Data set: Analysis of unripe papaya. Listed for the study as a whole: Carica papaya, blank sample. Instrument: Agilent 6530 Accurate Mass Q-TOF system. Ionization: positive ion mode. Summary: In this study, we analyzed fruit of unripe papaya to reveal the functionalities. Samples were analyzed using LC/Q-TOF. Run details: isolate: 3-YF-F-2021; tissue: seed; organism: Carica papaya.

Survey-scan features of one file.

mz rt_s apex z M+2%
922.010 1767 3.4e4 - -
493.855 1770 4.3e3 - -
493.354 1771 8.2e3 1 -
471.337 1776 1.2e4 2 -
163.074 1776 6.3e3 - -
522.351 1779 1.3e4 1 -
449.323 1782 1.5e4 2 -
219.192 1785 3.7e3 - -
427.310 1788 1.7e4 2 -
267.157 1789 8.9e3 - -
405.799 1793 5.7e3 2 -
405.297 1794 1.4e4 - -
748.535 1799 8.1e3 1 16
704.509 1805 8.4e3 1 -
405.288 1805 3.9e3 - -
418.291 1806 5.1e3 - -
404.276 1806 7.3e3 - -
337.214 1807 4.8e3 - -
660.483 1811 8.9e3 - -
616.457 1818 9.1e3 1 10
402.355 1820 3.9e3 - -
402.354 1823 7.3e3 1 -
572.432 1825 9.7e3 1 -
207.172 1826 5.7e3 - -
121.051 1828 3.8e3 - -
226.215 1828 5.4e3 - -
239.129 1831 5.5e3 1 -
528.411 1831 1.0e4 1 10
267.171 1832 6.0e3 1 -
279.229 1834 9.8e3 1 9
484.380 1838 1.1e4 - -
440.354 1844 1.1e4 1 6
327.075 1851 9.6e3 1 6
396.328 1851 1.1e4 1 -
352.302 1855 7.9e3 1 -
291.250 1857 4.0e3 - -
335.276 1857 3.8e3 1 -
308.276 1858 6.2e3 1 -
247.224 1862 4.9e3 - -
452.318 1869 1.5e5 1 5
435.292 1870 4.0e3 - -
284.328 1871 1.1e4 1 -
332.328 1871 1.1e4 1 -
311.162 1878 4.4e3 - -
295.224 1879 8.1e3 1 -
295.224 1891 5.7e3 - -
298.178 1899 5.4e3 - -
295.224 1902 8.4e3 1 -
293.173 1907 6.7e3 1 -
259.189 1920 1.3e4 - -
261.108 1920 3.8e3 - -
326.375 1923 4.5e3 1 -
390.110 1924 4.3e3 - -
371.098 1924 1.7e4 1 -
297.080 1924 9.3e3 - -
223.062 1924 3.8e3 1 -
389.109 1925 1.0e4 - -
374.193 1925 6.6e3 1 -
163.074 1926 2.1e4 - -
365.133 1926 4.7e3 - -
373.097 1926 4.2e3 - -
343.151 1927 1.5e4 - -
360.178 1927 5.8e3 1 -
163.130 1928 6.5e3 - -
163.130 1932 5.4e3 - -
522.245 1941 6.2e3 1 -
340.391 1944 2.4e4 1 4
430.385 1945 5.5e3 1 10
228.230 1948 1.8e4 1 -
273.183 1951 1.1e4 1 -
317.113 1958 4.8e3 1 -
279.157 1958 2.3e5 1 2
149.022 1958 1.1e5 1 2
205.084 1958 7.6e4 1 2
301.139 1959 9.0e3 - -
310.199 1959 4.4e3 1 -
261.108 1970 4.1e3 - -
400.375 1975 5.0e3 - -
360.360 1975 3.8e3 1 -
418.292 1980 5.6e3 - -
312.360 1987 2.7e4 1 -
255.248 1994 5.9e3 - -
254.246 1996 3.4e4 - -
370.198 1996 2.1e4 1 -
369.122 2012 5.7e3 1 -
556.438 2013 4.0e3 1 -
512.411 2019 4.8e3 - -
239.127 2026 7.1e3 - -
468.386 2027 6.1e3 1 10
424.360 2033 9.4e3 1 -
435.275 2034 5.4e3 1 -
426.215 2034 4.5e3 - -
404.233 2034 1.7e4 1 -
441.184 2034 8.1e3 1 -
403.229 2035 8.5e4 - -
329.157 2035 1.5e4 1 -
461.282 2035 4.0e3 - -
434.271 2035 2.1e4 - -
425.211 2035 1.8e4 - -
171.144 2038 4.1e3 - -
289.235 2039 1.1e4 - -
380.334 2040 1.3e4 1 6
306.263 2040 6.0e3 - -
363.307 2040 4.4e3 - -
336.309 2042 2.0e4 - -
319.281 2043 9.4e3 1 -
337.313 2043 4.6e3 - -
280.261 2043 1.5e4 - -
111.116 2044 5.6e3 - -
281.264 2044 3.7e3 - -
199.167 2045 1.5e4 1 -
304.246 2045 1.2e4 1 -
287.219 2045 9.2e3 1 -
275.256 2046 9.4e3 1 -
292.282 2046 6.7e3 - -
490.227 2056 9.4e3 - -
506.250 2057 1.4e4 1 -
547.276 2057 8.6e3 1 -
489.223 2057 2.7e4 - -
339.229 2059 7.1e3 1 -
388.390 2060 1.6e4 1 -
463.127 2069 3.7e3 - -
445.116 2069 4.0e3 1 33
268.261 2073 5.5e3 - -
341.394 2077 1.6e4 - -
340.391 2078 6.6e4 - -
352.317 2082 4.6e3 - -
177.125 2091 6.3e3 - -
357.240 2091 4.2e3 1 -
394.349 2102 3.7e3 - -
350.324 2104 4.6e3 1 -
256.261 2114 1.0e4 - -
457.285 2118 7.7e3 - -
420.211 2119 1.1e4 1 -
436.185 2119 7.4e3 1 13
398.230 2119 3.5e5 1 -
456.282 2119 2.3e4 - -
149.022 2119 2.1e4 - -
400.236 2120 1.3e4 - -
498.293 2120 4.4e3 - -
163.130 2124 4.0e3 1 -
311.161 2134 4.9e3 - -
370.429 2145 2.2e4 - -
368.423 2146 5.8e5 1 -
179.069 2146 3.2e4 1 2
291.194 2146 2.5e4 1 -
161.058 2146 8.0e3 - -
282.277 2148 8.2e4 1 -
239.127 2153 4.8e3 - -
658.519 2153 4.2e3 - -
490.397 2155 4.6e3 - -
488.391 2156 7.3e4 1 -
327.251 2156 7.6e3 1 7
628.371 2156 4.9e3 - -
502.406 2159 4.0e3 1 -
421.319 2163 3.8e3 - -
420.316 2168 2.0e4 - -
419.313 2172 7.0e4 - -
239.127 2187 5.1e3 - -
371.098 2187 4.3e3 1 27
554.172 2188 4.5e3 - -
444.383 2196 3.8e3 - -
444.379 2199 6.9e3 - -
226.178 2199 2.5e4 1 -
244.189 2199 6.1e3 1 -
417.364 2199 4.2e3 1 -
228.194 2200 1.2e4 - -
208.167 2200 4.4e3 - -
408.363 2203 4.4e3 - -
364.339 2205 4.2e3 - -
432.191 2205 4.6e3 - -
452.371 2211 9.1e3 - -
435.343 2211 4.4e3 1 -
228.194 2218 3.2e4 1 -
226.178 2218 2.3e4 1 -
444.378 2218 8.2e3 - -
417.364 2218 5.1e3 - -
244.189 2218 2.2e4 1 -
396.453 2219 3.9e3 - -
687.197 2220 4.3e3 1 -
685.199 2223 1.1e4 - -
686.197 2224 9.1e3 - -
684.198 2224 1.9e4 - -
363.250 2279 7.4e3 - -
1075.299 2297 4.1e3 - -
1073.300 2300 6.6e3 - -
1072.299 2301 6.5e3 - -
628.190 2302 4.6e3 - -
933.769 2308 4.5e3 - -
1074.299 2310 6.3e3 - -
511.415 2333 4.3e3 - -
510.412 2334 1.1e4 - -
239.127 2391 4.8e3 - -
610.180 2409 1.6e4 1 -
612.179 2410 7.1e3 - -
371.313 2411 1.2e4 1 -
449.341 2418 7.0e3 - -
422.324 2418 6.7e3 - -
391.282 2418 3.7e5 1 -
149.022 2418 3.9e4 - -
